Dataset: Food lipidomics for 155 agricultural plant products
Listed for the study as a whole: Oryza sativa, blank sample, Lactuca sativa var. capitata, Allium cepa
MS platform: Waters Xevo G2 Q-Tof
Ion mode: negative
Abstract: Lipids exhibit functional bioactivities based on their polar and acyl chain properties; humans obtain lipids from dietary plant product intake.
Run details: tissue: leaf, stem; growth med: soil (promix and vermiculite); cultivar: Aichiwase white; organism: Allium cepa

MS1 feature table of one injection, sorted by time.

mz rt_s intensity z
939.524 454 3.2e2 -
802.566 454 3.1e2 -
960.741 454 2.7e2 -
711.473 454 2.4e2 -
870.622 454 7.9e2 -
144.886 454 2.9e2 -
722.975 454 3.6e2 -
1424.958 454 2.7e2 -
1445.955 454 6.8e2 -
1021.824 454 6.5e2 -
1038.816 454 3.2e2 -
1095.845 454 2.7e2 -
693.443 455 4.1e2 -
1400.964 455 2.8e2 -
1426.979 455 2.5e2 -
734.460 455 2.4e2 -
697.481 455 5.2e2 1
201.805 455 2.5e2 -
723.983 455 6.9e2 -
1423.972 455 6.7e2 -
750.710 455 6.7e2 -
1022.834 455 5.1e2 -
857.598 455 2.5e2 -
974.813 456 7.0e2 -
1450.978 456 6.6e2 -
725.487 456 4.3e2 -
1401.977 456 3.5e2 -
722.470 456 3.0e2 -
990.778 456 7.9e2 -
1445.937 456 6.8e2 -
1022.822 456 5.6e2 -
106.040 456 4.4e2 -
537.435 456 3.6e2 -
1399.960 456 3.6e2 -
187.943 456 2.8e2 -
953.498 456 2.3e2 -
101.933 456 2.0e2 -
723.480 456 6.7e2 2
144.882 456 6.6e2 -
693.456 456 4.6e2 -
670.448 457 4.4e2 -
320.715 457 3.9e2 -
1012.809 457 3.5e2 -
725.503 457 2.0e2 -
977.841 457 6.0e2 -
1425.986 457 2.9e2 -
871.628 457 6.7e2 -
219.845 457 5.1e2 -
1011.786 457 2.9e2 -
1039.816 457 2.8e2 -
109.043 457 7.0e2 -
1116.886 457 2.1e2 -
1446.945 458 6.8e2 -
696.460 458 5.2e2 -
142.882 458 4.8e2 -
124.052 458 3.8e2 -
226.902 458 2.4e2 -
1450.951 458 5.4e2 -
974.788 458 3.1e2 -
673.473 458 2.0e2 -
952.532 458 3.9e2 -
940.539 458 2.3e2 -
938.540 459 3.6e2 -
1117.898 459 2.1e2 -
1448.971 459 6.8e2 -
322.720 459 3.3e2 -
1013.804 459 2.7e2 -
286.759 459 2.3e2 -
322.713 459 4.9e2 -
221.841 459 5.4e2 -
697.476 459 4.1e2 -
782.667 460 2.5e2 -
696.476 460 4.2e2 -
169.876 460 2.8e2 -
691.429 460 2.1e2 -
669.453 460 7.7e2 -
136.052 460 2.4e2 -
937.541 461 3.6e2 -
673.481 461 2.1e2 -
255.828 461 2.1e2 -
1449.979 462 4.9e2 -
320.717 462 3.6e2 -
324.706 462 2.7e2 -
1451.999 462 2.2e2 -
322.707 462 2.2e2 -
970.765 462 7.0e2 -
142.886 462 3.2e2 -
871.618 462 2.7e2 -
943.767 462 2.3e2 -
969.779 462 6.7e2 -
781.675 462 4.3e2 -
124.051 462 2.3e2 -
134.035 462 2.1e2 -
144.881 463 5.4e2 -
696.466 463 4.6e2 -
959.756 463 2.4e2 -
561.565 463 4.5e2 -
1446.949 463 2.5e2 -
732.431 463 2.2e2 -
195.810 464 8.6e2 -
